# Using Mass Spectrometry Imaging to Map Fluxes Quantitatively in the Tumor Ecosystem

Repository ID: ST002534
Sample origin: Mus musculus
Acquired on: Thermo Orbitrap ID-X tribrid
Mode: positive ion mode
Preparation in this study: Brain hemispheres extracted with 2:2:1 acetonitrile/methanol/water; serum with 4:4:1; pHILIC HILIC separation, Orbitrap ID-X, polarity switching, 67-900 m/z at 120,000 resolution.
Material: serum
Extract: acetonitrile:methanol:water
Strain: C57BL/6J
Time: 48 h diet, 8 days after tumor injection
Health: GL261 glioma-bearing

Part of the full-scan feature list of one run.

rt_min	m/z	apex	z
4.57	193.105	1.1e4	-
4.57	98.060	1.1e4	-
4.60	172.040	6.6e4	-
4.60	98.984	4.6e4	-
4.60	255.005	3.1e4	-
4.60	194.022	2.8e4	-
4.60	153.091	2.3e4	-
4.60	361.031	2.1e4	-
4.60	141.091	1.9e4	-
4.60	172.097	1.3e4	-
4.60	284.331	1.1e4	-
4.60	250.051	1.0e4	-
4.64	87.026	1.6e5	-
4.64	150.055	1.6e5	-
4.64	150.062	9.2e4	-
4.64	299.109	9.0e4	-
4.64	211.980	8.9e4	-
4.64	190.107	8.6e4	-
4.64	253.007	8.5e4	-
4.64	228.036	6.5e4	-
4.64	150.063	5.7e4	-
4.64	121.966	3.7e4	-
4.64	213.978	3.6e4	-
4.64	150.052	3.2e4	-
4.64	104.055	2.2e4	-
4.64	133.036	1.9e4	-
4.64	212.090	1.6e4	-
4.64	163.133	1.6e4	-
4.64	197.058	1.5e4	-
4.64	251.070	1.3e4	-
4.67	164.092	1.3e5	-
4.67	264.154	1.2e5	-
4.67	150.055	1.1e5	-
4.67	154.072	9.5e4	-
4.67	150.061	9.1e4	-
4.67	266.075	5.8e4	-
4.67	265.158	5.7e4	-
4.67	138.103	5.3e4	-
4.67	282.279	3.9e4	-
4.67	266.161	3.3e4	-
4.67	134.031	3.1e4	-
4.67	100.022	2.6e4	-
4.67	146.081	2.6e4	-
4.67	74.060	2.2e4	-
4.67	144.138	2.2e4	-
4.67	105.037	1.9e4	-
4.67	85.011	1.9e4	-
4.67	154.086	1.7e4	-
4.67	107.063	1.6e4	-
4.67	84.044	1.5e4	-
4.67	186.076	1.2e4	-
4.67	198.112	1.1e4	-
4.67	340.394	1.1e4	-
4.67	278.175	1.1e4	-
4.71	262.148	1.6e5	-
4.71	188.128	1.5e5	1
4.71	115.061	1.5e5	-
4.71	354.148	8.1e4	-
4.71	487.178	6.2e4	-
4.71	116.064	5.7e4	-
4.71	158.045	4.0e4	-
4.71	175.071	3.8e4	-
4.71	250.113	3.7e4	-
4.71	249.109	3.3e4	-
4.71	155.010	3.1e4	-
4.71	248.106	2.6e4	-
4.71	113.048	2.3e4	-
4.71	251.116	2.1e4	-
4.71	247.103	2.1e4	-
4.71	158.020	1.8e4	-
4.71	95.024	1.8e4	-
4.71	168.065	1.7e4	-
4.71	94.040	1.5e4	-
4.71	187.126	1.2e4	-
4.71	137.071	9.7e3	-
4.74	295.129	1.2e5	-
4.74	298.139	5.7e4	-
4.74	304.175	1.9e4	-
4.78	297.135	6.8e4	-
4.78	296.132	6.6e4	-
4.78	308.045	3.4e4	-
4.78	243.053	3.4e4	-
4.78	144.076	3.0e4	-
4.78	188.060	2.9e4	-
4.78	88.076	2.6e4	-
4.78	245.077	2.0e4	-
4.78	310.044	1.8e4	-
4.78	188.058	1.5e4	-
4.78	228.232	1.4e4	-
4.78	266.048	1.3e4	-
4.81	200.237	1.5e5	1
4.81	206.094	1.2e5	-
4.81	189.068	1.2e5	1
4.81	127.050	4.8e4	-
4.81	283.074	4.5e4	-
4.81	471.109	4.4e4	-
4.81	431.169	4.3e4	-
4.81	168.081	3.4e4	-
4.81	118.067	2.7e4	-
4.81	249.070	2.3e4	-
4.81	267.019	2.3e4	-
4.81	183.092	2.0e4	-
4.81	73.034	2.0e4	-
4.85	188.077	1.2e5	1
4.85	205.103	9.8e4	-
4.85	205.104	6.2e4	-
4.85	89.039	5.7e4	-
4.85	117.070	4.7e4	-
4.85	249.061	4.3e4	-
4.85	146.063	4.0e4	-
4.85	107.087	3.5e4	-
4.85	253.227	3.4e4	-
4.85	144.084	2.5e4	-
4.85	473.107	2.0e4	-
4.85	176.971	1.5e4	-
4.85	69.113	1.3e4	-
4.88	105.090	9.9e4	-
4.88	113.035	4.9e4	-
4.88	119.016	4.2e4	-
4.88	222.124	2.5e4	-
4.88	76.076	2.0e4	-
4.88	181.999	1.6e4	-
4.88	343.006	1.5e4	-
4.88	177.048	1.5e4	-
4.88	179.045	1.3e4	-
4.88	156.138	1.1e4	-
4.88	276.159	1.1e4	-
4.92	188.074	9.7e4	-
4.92	141.067	9.1e4	-
4.92	196.067	7.7e4	-
4.92	234.041	7.4e4	-
4.92	194.070	6.5e4	-
4.92	183.035	5.7e4	-
4.92	90.061	5.6e4	-
4.92	143.064	4.5e4	-
4.92	126.037	4.2e4	-
4.92	122.093	2.7e4	-
4.92	178.040	2.7e4	-
4.92	180.038	2.6e4	-
4.92	311.548	2.6e4	-
4.92	198.064	2.6e4	-
4.92	310.550	2.4e4	-
4.95	232.044	1.6e5	-
4.95	124.040	7.5e4	-
4.95	71.037	6.3e4	-
4.95	312.547	2.9e4	-
4.95	74.024	2.1e4	-
4.95	313.545	1.8e4	-
4.95	247.073	1.6e4	-
4.99	395.048	1.8e5	-
4.99	499.057	1.7e5	-
4.99	552.060	1.7e5	-
4.99	344.041	1.5e5	-
4.99	553.059	1.5e5	-
4.99	554.057	1.3e5	-
4.99	721.055	1.3e5	-
4.99	230.047	1.2e5	-
4.99	148.097	1.2e5	-
4.99	497.060	1.2e5	-
4.99	135.113	1.2e5	-
4.99	389.056	1.1e5	-
4.99	339.048	1.1e5	-
4.99	501.054	1.1e5	-
4.99	442.060	1.0e5	-
4.99	551.061	8.9e4	-
4.99	450.048	8.9e4	-
4.99	244.129	8.6e4	-
4.99	118.060	8.4e4	-
4.99	607.060	8.3e4	-
4.99	555.055	7.9e4	1
4.99	173.092	7.2e4	-
4.99	143.081	6.3e4	-
4.99	503.051	6.2e4	-
4.99	417.555	6.0e4	-
4.99	609.057	5.9e4	-
4.99	79.229	5.2e4	-
4.99	550.063	5.0e4	-
4.99	495.063	4.9e4	-
4.99	605.063	4.9e4	1
4.99	341.045	4.8e4	-
4.99	337.051	4.7e4	-
4.99	660.064	4.5e4	-
4.99	821.070	4.4e4	-
4.99	819.073	4.4e4	-
4.99	397.045	4.3e4	-
4.99	662.060	4.2e4	-
4.99	79.451	3.9e4	-
4.99	79.007	3.8e4	-
4.99	203.183	3.8e4	-
4.99	291.038	3.8e4	-
4.99	83.049	3.8e4	-
4.99	196.097	3.4e4	-
4.99	79.230	3.2e4	-
4.99	817.076	3.2e4	-
4.99	286.044	3.1e4	-
4.99	182.048	3.1e4	-
4.99	723.052	3.1e4	-
4.99	823.068	3.0e4	-
4.99	79.008	2.8e4	-
4.99	290.002	2.7e4	-
